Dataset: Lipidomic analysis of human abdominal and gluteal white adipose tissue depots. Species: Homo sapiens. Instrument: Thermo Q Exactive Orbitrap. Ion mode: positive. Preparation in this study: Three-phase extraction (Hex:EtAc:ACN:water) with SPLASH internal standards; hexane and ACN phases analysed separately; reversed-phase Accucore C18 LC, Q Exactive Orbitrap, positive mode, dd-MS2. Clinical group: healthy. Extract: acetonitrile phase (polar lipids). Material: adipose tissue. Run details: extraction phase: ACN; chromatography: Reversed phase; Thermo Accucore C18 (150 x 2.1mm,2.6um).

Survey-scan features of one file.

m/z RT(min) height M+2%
259.133 32.58 5.1e5 -
896.798 32.58 5.1e5 -
299.111 32.58 5.1e5 -
379.917 32.58 4.7e5 -
719.855 32.58 4.2e5 -
964.786 32.58 3.8e5 -
327.382 32.58 3.7e5 -
855.829 32.58 3.6e5 -
332.332 32.58 3.5e5 -
1032.773 32.58 3.2e5 -
343.296 32.58 2.9e5 -
417.346 32.58 2.4e5 -
1100.760 32.58 2.4e5 -
864.766 32.58 2.2e5 -
340.358 32.58 2.2e5 -
294.241 32.58 1.8e5 -
898.796 32.58 1.7e5 -
342.374 32.58 1.6e5 -
651.336 32.58 1.4e5 -
281.174 32.58 1.4e5 -
273.262 32.58 1.2e5 -
311.257 32.58 1.2e5 -
966.785 32.58 1.2e5 -
623.305 32.58 1.2e5 -
1034.772 32.58 1.1e5 -
303.158 32.58 9.9e4 -
981.776 32.58 8.8e4 -
356.389 32.58 7.7e4 -
319.225 32.58 7.4e4 -
362.227 32.58 7.3e4 -
460.925 32.62 5.5e5 -
651.868 32.62 5.2e5 -
365.106 32.62 5.0e5 -
771.354 32.62 4.9e5 -
528.913 32.62 4.6e5 -
805.347 32.62 4.5e5 -
474.941 32.62 4.4e5 -
873.335 32.62 4.1e5 -
365.278 32.62 4.0e5 -
664.888 32.62 3.9e5 -
787.842 32.62 3.9e5 -
596.900 32.62 3.9e5 -
737.360 32.62 3.8e5 -
765.838 32.62 3.6e5 -
839.341 32.62 3.5e5 -
867.819 32.62 3.5e5 -
542.929 32.62 3.0e5 -
732.875 32.62 3.0e5 -
392.938 32.62 3.0e5 -
799.831 32.62 2.9e5 -
833.825 32.62 2.9e5 -
941.322 32.62 2.9e5 -
731.844 32.62 2.8e5 -
975.316 32.62 2.8e5 -
923.817 32.62 2.7e5 -
800.863 32.62 2.6e5 -
697.850 32.62 2.6e5 -
746.890 32.62 2.5e5 -
901.811 32.62 2.5e5 -
610.916 32.62 2.5e5 -
678.903 32.62 2.4e5 -
304.155 32.62 2.4e5 -
406.953 32.62 2.4e5 -
847.333 32.62 2.2e5 -
991.804 32.62 2.1e5 -
284.332 32.62 2.0e5 -
257.137 32.62 1.9e5 -
261.111 32.62 1.9e5 -
457.278 32.62 1.8e5 -
600.885 32.62 1.8e5 -
814.878 32.62 1.7e5 -
868.853 32.62 1.7e5 -
1168.748 32.62 1.5e5 -
751.864 32.62 1.4e5 -
271.189 32.62 1.3e5 -
540.891 32.62 1.1e5 -
371.327 32.62 8.1e4 -
301.163 32.62 7.2e4 -
650.851 32.67 5.4e5 -
786.826 32.67 4.6e5 -
718.839 32.67 4.5e5 -
854.813 32.67 4.4e5 -
812.833 32.67 3.3e5 -
351.100 32.67 3.2e5 -
310.913 32.67 2.6e5 -
744.846 32.67 2.4e5 -
807.823 32.67 2.4e5 -
990.788 32.67 2.4e5 -
922.802 32.67 2.4e5 -
880.821 32.67 2.3e5 -
1058.776 32.67 2.3e5 -
943.797 32.67 2.2e5 -
259.152 32.67 2.2e5 -
255.979 32.67 2.0e5 -
936.841 32.67 1.6e5 -
739.836 32.67 1.5e5 -
459.941 32.67 1.3e5 -
317.116 32.67 1.3e5 -
261.131 32.67 1.2e5 -
331.210 32.67 1.1e5 -
